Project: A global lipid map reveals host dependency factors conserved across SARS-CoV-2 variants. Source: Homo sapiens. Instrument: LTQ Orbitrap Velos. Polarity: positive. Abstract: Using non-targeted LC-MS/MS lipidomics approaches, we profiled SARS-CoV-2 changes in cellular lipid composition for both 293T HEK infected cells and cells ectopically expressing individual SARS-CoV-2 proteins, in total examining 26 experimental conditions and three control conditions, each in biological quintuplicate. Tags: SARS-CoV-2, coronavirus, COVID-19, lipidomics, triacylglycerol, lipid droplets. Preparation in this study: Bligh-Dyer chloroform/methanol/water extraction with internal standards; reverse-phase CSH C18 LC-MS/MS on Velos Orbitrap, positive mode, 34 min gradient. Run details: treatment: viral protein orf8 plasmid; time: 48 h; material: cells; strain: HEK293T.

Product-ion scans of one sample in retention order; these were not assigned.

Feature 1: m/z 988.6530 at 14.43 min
m/z, relative abundance
469.2762, 45
525.3080, 18
563.2045, 9
581.3391, 33
632.7671, 6
633.5378, 10
634.5276, 45
635.2415, 100
637.5098, 5
675.2266, 6
689.3217, 6
690.4563, 45
691.2743, 59
731.4859, 6
745.4642, 8
746.3809, 13
747.3533, 34
803.3350, 6

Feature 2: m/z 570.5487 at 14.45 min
m/z, relative abundance
123.1580, 9
148.9051, 6
151.0942, 6
225.1091, 52
272.3114, 100
315.2777, 4
357.3417, 7
371.2611, 24
472.4986, 7
483.1537, 7
488.4081, 4
496.5137, 10
502.1893, 4
509.9315, 4
512.3639, 5
539.4409, 6
552.4701, 23
553.5604, 60

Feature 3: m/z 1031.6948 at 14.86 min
m/z, relative abundance
299.7813, 22
504.6785, 26
573.5457, 28
772.5604, 22
820.4104, 22
845.8156, 30
887.5517, 33
902.9982, 24
904.6433, 22
913.5935, 23
915.6428, 78
946.5709, 21
949.3617, 29
949.9786, 35
957.4205, 38
971.4492, 100
1001.8161, 18
1014.6547, 39

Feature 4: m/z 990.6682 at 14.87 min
m/z, relative abundance
471.1440, 32
527.2412, 19
563.2864, 8
583.3091, 23
619.3350, 5
635.0783, 3
635.7394, 6
637.0435, 100
675.4504, 5
691.0458, 3
691.8455, 7
693.0298, 60
693.9957, 3
695.5009, 5
731.4213, 5
748.6414, 14
749.3410, 12
805.0264, 5

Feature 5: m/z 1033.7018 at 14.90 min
m/z, relative abundance
296.8794, 24
631.2990, 17
761.1995, 18
853.6867, 39
873.3000, 18
912.8849, 23
913.9434, 22
915.7254, 20
948.8539, 33
973.7194, 100
975.8907, 23
987.0135, 21
989.9570, 15
996.7755, 27
1003.5334, 14
1013.2558, 90
1014.5870, 16
1025.1281, 26

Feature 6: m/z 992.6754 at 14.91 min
m/z, relative abundance
471.1855, 21
472.2466, 29
473.2311, 16
528.3513, 19
529.3676, 14
583.4346, 10
584.4135, 21
585.3675, 15
636.1530, 13
637.1998, 47
638.1774, 100
639.1874, 79
692.7073, 20
693.5599, 24
694.4483, 65
695.4090, 39
750.1505, 34
751.1953, 25

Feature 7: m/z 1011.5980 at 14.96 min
m/z, relative abundance
345.0573, 3
851.7468, 4
853.6198, 3
879.2811, 3
899.6784, 4
926.5115, 7
929.5757, 5
930.1953, 5
936.0836, 3
937.8509, 4
943.1469, 3
949.1609, 3
951.6483, 5
952.2844, 3
953.5771, 100
954.5461, 7
955.8367, 14
993.4164, 3

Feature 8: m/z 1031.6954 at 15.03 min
m/z, relative abundance
399.2915, 32
695.9061, 35
739.7635, 56
750.5877, 31
752.3499, 58
843.4640, 39
879.7723, 74
887.8113, 61
909.8502, 32
913.6565, 50
915.9379, 60
946.6620, 49
949.5634, 51
971.2077, 40
983.4722, 81
995.5239, 100
1013.5825, 98
1014.8315, 47

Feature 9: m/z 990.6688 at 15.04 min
m/z, relative abundance
471.3202, 45
527.4275, 21
563.2998, 13
583.3582, 27
619.4296, 6
635.4233, 17
636.4487, 29
637.2549, 100
639.3439, 9
675.5948, 8
691.8953, 19
693.1205, 64
748.1748, 6
749.2109, 41
804.7939, 9
879.5029, 8
905.5980, 16
954.5868, 10

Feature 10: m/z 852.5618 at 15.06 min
m/z, relative abundance
113.0383, 5
128.8625, 4
184.0737, 100
239.9498, 4
279.9564, 5
286.9907, 51
323.9857, 4
324.3147, 5
333.0246, 4
404.9537, 5
414.4762, 5
450.7424, 4
506.9922, 5
507.0598, 4
639.3026, 4
679.9178, 5
765.4510, 8
823.6293, 4

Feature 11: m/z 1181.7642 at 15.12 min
m/z, relative abundance
374.1683, 27
530.0372, 28
565.0184, 43
587.1353, 35
639.7183, 32
661.3364, 34
816.6046, 35
825.1279, 44
879.8297, 41
883.5103, 28
903.6052, 53
904.5483, 59
1017.8937, 45
1065.4019, 100
1094.5189, 50
1121.6992, 27
1136.1833, 52
1163.9739, 38

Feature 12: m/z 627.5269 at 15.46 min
m/z, relative abundance
173.1103, 2
203.1380, 4
269.2010, 5
270.1942, 5
271.2942, 2
338.3090, 3
339.2975, 56
340.3121, 100
341.2784, 50
469.4219, 2

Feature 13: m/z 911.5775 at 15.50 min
m/z, relative abundance
283.1712, 19
321.2800, 14
369.3918, 14
533.2910, 13
627.8293, 17
649.6523, 61
650.6375, 34
651.5657, 100
652.3666, 27
669.5926, 15
791.6603, 33
825.5206, 24
826.6541, 74
829.7556, 15
850.5503, 13
853.5033, 22
862.7289, 17
892.8615, 13

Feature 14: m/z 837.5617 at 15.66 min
m/z, relative abundance
184.2031, 4
256.2446, 5
423.0837, 5
479.5055, 6
480.4884, 5
554.1792, 6
556.3375, 4
651.6608, 6
652.6561, 100
653.5500, 6
752.5563, 5
755.5472, 6
777.6652, 13
778.7994, 8
801.8046, 4
818.7165, 4
819.6918, 7
820.7478, 5

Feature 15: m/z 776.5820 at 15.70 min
m/z, relative abundance
184.0615, 33
504.4370, 49
522.4316, 100
717.6027, 8
758.5983, 6

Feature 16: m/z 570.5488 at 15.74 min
m/z, relative abundance
121.0763, 6
123.1279, 5
135.0746, 10
137.1198, 3
149.1177, 5
151.1531, 3
153.1606, 2
163.0959, 3
225.1388, 40
254.3103, 25
271.2811, 4
272.3020, 100
299.2794, 3
328.3329, 9
496.5151, 11
514.6132, 3
552.5235, 2
553.4853, 8

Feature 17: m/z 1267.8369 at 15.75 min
m/z, relative abundance
638.1483, 44
651.2089, 32
704.1024, 33
794.6523, 37
843.4492, 29
877.8679, 41
928.0116, 30
970.6381, 54
1070.6268, 100
1110.7148, 38
1124.2482, 70
1147.3689, 40
1153.8740, 29
1180.0258, 72
1182.6144, 45
1184.4156, 51
1207.4244, 44
1211.8428, 36

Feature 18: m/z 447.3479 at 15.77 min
m/z, relative abundance
85.0869, 45
86.0970, 13
99.0881, 34
100.0827, 12
141.0621, 100
142.1139, 46
149.0484, 14
149.9688, 7
289.0638, 62
290.1319, 99
307.2347, 28
308.1785, 36
308.7906, 2
429.1481, 3
431.3992, 2
432.1697, 4

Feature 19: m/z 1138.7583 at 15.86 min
m/z, relative abundance
163.1119, 9
205.1229, 9
219.1749, 55
415.1761, 19
471.2402, 12
527.3018, 7
563.2294, 100
619.2919, 76
675.3540, 85
711.2876, 9
729.2971, 6
731.4170, 94
767.3525, 5
787.4811, 44
823.4122, 5
843.5419, 34
879.4729, 6
935.5251, 6

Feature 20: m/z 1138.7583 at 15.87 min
m/z, relative abundance
563.2709, 38
619.3142, 33
675.4182, 53
727.9864, 16
729.1993, 100
731.4518, 72
783.0933, 7
783.7295, 6
784.5833, 41
785.4062, 71
787.5059, 15
839.3455, 7
841.0538, 86
843.5883, 16
895.4496, 4
896.8120, 10
897.4754, 19
953.7142, 4

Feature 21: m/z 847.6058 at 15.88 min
m/z, relative abundance
283.0878, 63
284.2107, 41
285.0228, 21
459.4417, 41
506.4829, 21
509.3455, 55
565.0107, 36
604.7936, 32
625.7618, 25
626.7072, 23
662.6667, 100
747.6238, 24
787.5498, 46
788.7482, 18
789.5681, 69
790.7693, 34
797.5363, 18
829.6619, 56

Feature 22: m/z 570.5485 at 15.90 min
m/z, relative abundance
121.0219, 7
123.0613, 4
125.0545, 5
135.0464, 8
149.1751, 5
151.1998, 3
153.1658, 2
163.1849, 2
172.1892, 4
225.2068, 40
226.2595, 2
254.2496, 22
272.2947, 100
283.3058, 4
328.3186, 15
496.5566, 16
514.5709, 3
553.5147, 2

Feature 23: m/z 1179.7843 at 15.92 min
m/z, relative abundance
789.5071, 73
819.8198, 100
837.0231, 72
849.6914, 55
873.6567, 48
874.4948, 81
875.8145, 85
901.6943, 71
914.6276, 46
1081.5508, 63
1087.3873, 44
1091.6396, 68
1094.7555, 58
1097.6149, 57
1119.8861, 67
1121.2568, 46
1157.3129, 75
1161.8110, 82

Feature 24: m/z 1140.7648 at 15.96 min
m/z, relative abundance
564.2695, 34
620.3019, 39
675.3622, 22
676.4088, 51
677.3793, 36
729.1694, 54
730.2686, 100
731.2877, 88
732.4202, 59
733.4958, 48
785.3673, 32
786.2052, 84
787.1826, 76
841.4286, 38
842.3246, 67
843.2189, 79
898.4979, 20
899.3403, 21

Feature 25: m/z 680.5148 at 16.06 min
m/z, relative abundance
184.0531, 2
184.0738, 100
185.0774, 30
186.0781, 14

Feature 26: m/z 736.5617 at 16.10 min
m/z, relative abundance
184.0527, 8
311.3440, 2
551.6473, 3
577.6347, 3
595.4916, 100
596.1330, 5
676.7894, 3
677.6147, 4
678.6630, 21
701.7103, 2
718.5770, 28
719.5815, 5

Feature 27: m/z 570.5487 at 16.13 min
m/z, relative abundance
121.0287, 7
123.1041, 3
125.1278, 3
135.0285, 11
137.0818, 5
149.0708, 6
153.0983, 3
207.1735, 5
225.2026, 47
254.2871, 22
272.3078, 100
283.2908, 4
328.3546, 16
496.5262, 12
514.5992, 2
552.5987, 3
553.4185, 5

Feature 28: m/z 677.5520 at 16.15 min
m/z, relative abundance
184.0740, 100
185.0778, 29
186.0780, 11

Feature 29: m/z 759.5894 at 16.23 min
m/z, relative abundance
184.0266, 3
195.1422, 5
196.8678, 3
340.3662, 4
355.1802, 3
369.2506, 2
433.3055, 4
447.3192, 7
531.5043, 3
573.5432, 2
618.6390, 13
685.3393, 3
697.6330, 3
699.6344, 31
700.5403, 23
701.4772, 100
716.5142, 2
741.6931, 5

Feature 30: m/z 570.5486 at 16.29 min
m/z, relative abundance
121.1200, 4
123.1641, 6
135.0495, 9
137.1485, 5
149.1404, 5
151.1932, 3
153.1584, 2
163.1456, 2
207.1425, 5
225.2005, 47
272.3166, 100
299.3694, 3
328.3744, 15
496.5162, 12
553.5584, 2

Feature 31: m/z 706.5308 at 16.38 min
m/z, relative abundance
184.0737, 100
185.0773, 27
186.0781, 12

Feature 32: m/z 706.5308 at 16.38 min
m/z, relative abundance
184.0263, 100
185.0256, 31
186.0459, 12

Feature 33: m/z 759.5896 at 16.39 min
m/z, relative abundance
184.0913, 27
281.1820, 16
286.0200, 19
429.1951, 12
433.3544, 18
447.2551, 27
461.3908, 13
470.3380, 16
595.4377, 17
700.5715, 69
701.6132, 100
704.6028, 28
705.6772, 13
729.8514, 12
741.7102, 26
742.8405, 14
750.6259, 14
759.5947, 51

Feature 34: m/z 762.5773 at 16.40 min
m/z, relative abundance
184.0737, 100
240.1346, 5
323.9954, 6
347.9872, 5
361.7829, 6
498.4007, 5
521.4701, 6
565.3361, 6
589.9286, 6
652.9268, 6
664.3384, 6

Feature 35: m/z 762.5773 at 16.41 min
m/z, relative abundance
184.0725, 46
275.2122, 5
452.4347, 7
476.4492, 7
478.0953, 7
491.4725, 8
550.4786, 24
563.6750, 13
577.6075, 35
603.8074, 6
621.6067, 100
635.7168, 7
689.4590, 5
703.8265, 11
704.6500, 46
730.7082, 10
744.7249, 6
745.5399, 5

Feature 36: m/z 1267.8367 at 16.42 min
m/z, relative abundance
579.2352, 29
674.5046, 38
731.3242, 21
855.2898, 23
909.7791, 20
967.3091, 30
1075.6035, 21
1080.6742, 26
1127.5262, 19
1136.1151, 21
1148.5980, 18
1164.1168, 32
1191.9039, 100
1193.6469, 36
1210.0409, 19
1210.8696, 26
1211.7020, 55
1235.7709, 19

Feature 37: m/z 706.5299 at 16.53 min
m/z, relative abundance
184.0738, 100
185.0774, 27
186.0782, 12

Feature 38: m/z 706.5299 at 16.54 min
m/z, relative abundance
184.0393, 100
185.0425, 34
186.0401, 15

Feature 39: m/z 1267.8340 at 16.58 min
m/z, relative abundance
566.2005, 45
618.0341, 23
731.4939, 34
796.5736, 23
899.9505, 24
913.8120, 26
989.5493, 31
1060.7646, 33
1093.7806, 37
1097.3965, 30
1135.6721, 64
1185.7489, 49
1191.7561, 100
1207.8599, 43
1209.8181, 31
1211.3685, 53
1212.0013, 62
1250.7902, 51

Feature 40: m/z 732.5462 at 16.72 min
m/z, relative abundance
184.0162, 100
185.0673, 31
186.0565, 14

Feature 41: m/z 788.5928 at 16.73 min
m/z, relative abundance
183.9405, 37
450.1329, 10
476.3734, 19
524.1763, 8
602.6255, 8
603.6274, 53
605.4238, 8
647.5764, 42
648.5686, 8
728.4290, 54
729.6077, 71
730.5513, 100
745.6621, 7
752.5159, 13
769.7402, 12
770.6370, 14
771.5133, 15
788.5830, 32

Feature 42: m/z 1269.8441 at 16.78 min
m/z, relative abundance
372.6566, 19
650.8583, 23
788.4616, 19
876.8142, 23
911.7122, 19
921.5323, 26
929.5230, 100
985.5173, 42
986.5769, 69
1040.1907, 34
1041.9308, 86
1087.7462, 17
1097.1914, 34
1155.7026, 19
1211.6597, 88
1213.6635, 18
1239.2367, 29
1241.7589, 31

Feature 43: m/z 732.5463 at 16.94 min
m/z, relative abundance
183.9881, 100
184.9835, 27
186.0105, 11

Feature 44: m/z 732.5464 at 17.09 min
m/z, relative abundance
184.0333, 100
185.0240, 27
186.0312, 10

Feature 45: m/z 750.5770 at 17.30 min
m/z, relative abundance
184.0535, 18
392.3773, 12
469.6798, 4
478.2720, 6
497.4801, 3
565.5789, 6
570.6411, 4
577.6893, 6
578.4688, 9
609.5438, 62
610.2198, 7
691.5185, 26
692.6331, 100
694.7449, 5
706.6396, 4
712.8150, 6
732.7745, 18
733.5619, 3

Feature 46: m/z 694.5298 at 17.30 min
m/z, relative abundance
184.0738, 100
185.0773, 28
186.0781, 13

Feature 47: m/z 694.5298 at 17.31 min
m/z, relative abundance
184.0420, 100
185.0297, 34
186.0366, 13

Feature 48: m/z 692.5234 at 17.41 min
m/z, relative abundance
184.0345, 100
185.0218, 19
569.4978, 27

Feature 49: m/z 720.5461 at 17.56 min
m/z, relative abundance
184.0533, 3
184.0739, 100
185.0775, 27
186.0782, 11
720.5455, 6

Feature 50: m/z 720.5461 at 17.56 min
m/z, relative abundance
184.0349, 100
185.0467, 30
186.0369, 12
596.5384, 5

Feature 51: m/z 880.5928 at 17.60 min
m/z, relative abundance
287.2777, 2
599.5023, 3
739.5030, 2
740.7015, 22
793.5493, 100
798.5175, 9
820.5573, 7
821.6976, 11
822.7989, 2
844.5793, 2

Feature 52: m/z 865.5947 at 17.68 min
m/z, relative abundance
369.3132, 7
475.2861, 7
503.3693, 8
601.1033, 11
679.7906, 11
680.7339, 83
743.7191, 10
765.6177, 8
778.9825, 10
780.7136, 100
782.3603, 9
783.8157, 27
788.8222, 8
805.6082, 23
830.5977, 10
833.7415, 11
847.7147, 32
848.9801, 20

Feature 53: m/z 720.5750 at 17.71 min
m/z, relative abundance
184.0199, 100
185.0234, 20
186.0068, 4
336.1794, 14
385.2827, 7
596.5209, 9
702.6007, 18

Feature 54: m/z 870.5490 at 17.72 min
m/z, relative abundance
95.0857, 2
120.9664, 8
168.0271, 21
265.2540, 2
266.0044, 100
605.5518, 28
627.5350, 5

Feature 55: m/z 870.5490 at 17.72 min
m/z, relative abundance
265.9801, 100
586.3508, 2
604.7794, 2
605.6089, 53
606.4401, 2
627.5793, 6
724.9627, 2
725.5870, 22
769.6478, 2
772.6417, 14

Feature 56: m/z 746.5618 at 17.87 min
m/z, relative abundance
184.0350, 100
185.0652, 27
186.0530, 12
388.2274, 2
622.5439, 10

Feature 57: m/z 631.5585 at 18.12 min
m/z, relative abundance
145.0519, 17
161.1098, 13
163.1690, 21
175.1075, 13
189.1630, 15
267.2481, 28
268.2238, 18
271.2824, 17
272.2578, 24
289.2683, 30
290.2462, 31
328.2673, 13
341.2986, 16
342.3118, 20
345.2643, 65
346.2923, 100
347.2694, 22
556.5482, 24

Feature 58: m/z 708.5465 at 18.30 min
m/z, relative abundance
184.0738, 100
185.0774, 27
186.0781, 12
708.5451, 3

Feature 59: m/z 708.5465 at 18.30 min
m/z, relative abundance
183.9922, 100
184.9953, 31
186.0168, 13

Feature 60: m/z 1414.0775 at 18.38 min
m/z, relative abundance
705.9968, 4
706.6422, 55
707.5878, 100
708.5936, 53
720.5571, 8
721.6076, 13
722.6136, 7
890.5756, 6
891.6555, 4
1355.0826, 6

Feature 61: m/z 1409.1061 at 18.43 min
m/z, relative abundance
685.6833, 2
703.6024, 60
705.9196, 9
706.6042, 68
717.6802, 2
720.5983, 7
887.9672, 3
889.5677, 100

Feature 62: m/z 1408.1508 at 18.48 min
m/z, relative abundance
685.8116, 2
686.6135, 4
687.8149, 3
703.5229, 52
704.6053, 100
705.5977, 55
885.4255, 6
886.7128, 25
887.6913, 78
888.6814, 53
889.3352, 3

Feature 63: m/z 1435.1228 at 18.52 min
m/z, relative abundance
685.5718, 3
702.3379, 3
703.5663, 61
717.5649, 3
728.6660, 2
729.5433, 2
732.5319, 89
746.6333, 10
886.5886, 2
915.0227, 23
915.6437, 100
1375.9220, 2

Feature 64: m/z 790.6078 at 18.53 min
m/z, relative abundance
184.0053, 37
262.3160, 8
353.2024, 3
524.2401, 4
591.6183, 9
604.6878, 4
605.5997, 26
610.5293, 13
628.6052, 2
649.4980, 100
650.1738, 2
730.6464, 4
731.7736, 6
732.5802, 57
733.2820, 2
744.5502, 2
747.4857, 5
773.5123, 4

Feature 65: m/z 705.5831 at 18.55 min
m/z, relative abundance
184.0738, 100
185.0774, 27
186.0783, 11

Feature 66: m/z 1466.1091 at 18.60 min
m/z, relative abundance
732.5798, 61
733.6072, 100
734.5825, 55
746.5848, 8
747.6294, 13
748.6732, 9
915.7828, 4
916.7163, 5
917.6741, 5
1407.1244, 6

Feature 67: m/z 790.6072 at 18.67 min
m/z, relative abundance
184.0903, 55
524.4756, 4
603.6528, 4
605.6584, 8
629.0258, 2
649.6496, 16
732.6089, 100

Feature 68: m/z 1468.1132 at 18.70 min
m/z, relative abundance
125.0005, 6
184.0739, 100
185.0774, 25
186.0778, 12
187.0804, 2
733.5500, 2

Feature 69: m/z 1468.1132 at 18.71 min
m/z, relative abundance
732.5679, 24
733.6183, 86
734.5900, 100
735.5956, 58
736.6548, 22
746.7216, 2
747.6219, 8
748.5842, 17
749.6384, 8
750.6522, 2
916.7408, 4
917.6892, 6
918.7207, 6
919.7529, 3
1407.6283, 2
1409.0535, 7

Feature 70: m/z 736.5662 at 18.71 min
m/z, relative abundance
124.9996, 2
184.0737, 100
185.0774, 47
186.0782, 53
187.0815, 14
188.0821, 2

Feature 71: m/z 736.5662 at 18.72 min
m/z, relative abundance
184.0285, 100
185.0126, 50
186.0125, 53
187.0184, 15
188.0902, 3
595.5139, 5
677.5855, 7
693.5644, 10

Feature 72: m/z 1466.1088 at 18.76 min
m/z, relative abundance
732.0752, 6
732.6758, 52
733.6677, 100
734.6569, 46
746.6953, 8
747.6544, 14
748.6196, 8
915.9905, 3
916.8008, 6
917.7633, 4
1407.0818, 7

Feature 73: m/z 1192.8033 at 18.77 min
m/z, relative abundance
259.2051, 16
785.5754, 14
841.6195, 34
843.4878, 15
897.5368, 27
899.6304, 20
951.0560, 17
989.6630, 47
1006.0620, 16
1006.9985, 29
1007.7358, 50
1045.7126, 60
1062.7803, 39
1063.6711, 91
1101.8450, 23
1118.6367, 48
1119.5774, 100
1157.7888, 25

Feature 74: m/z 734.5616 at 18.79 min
m/z, relative abundance
184.0388, 100
185.0516, 25
186.0977, 13
482.4076, 2
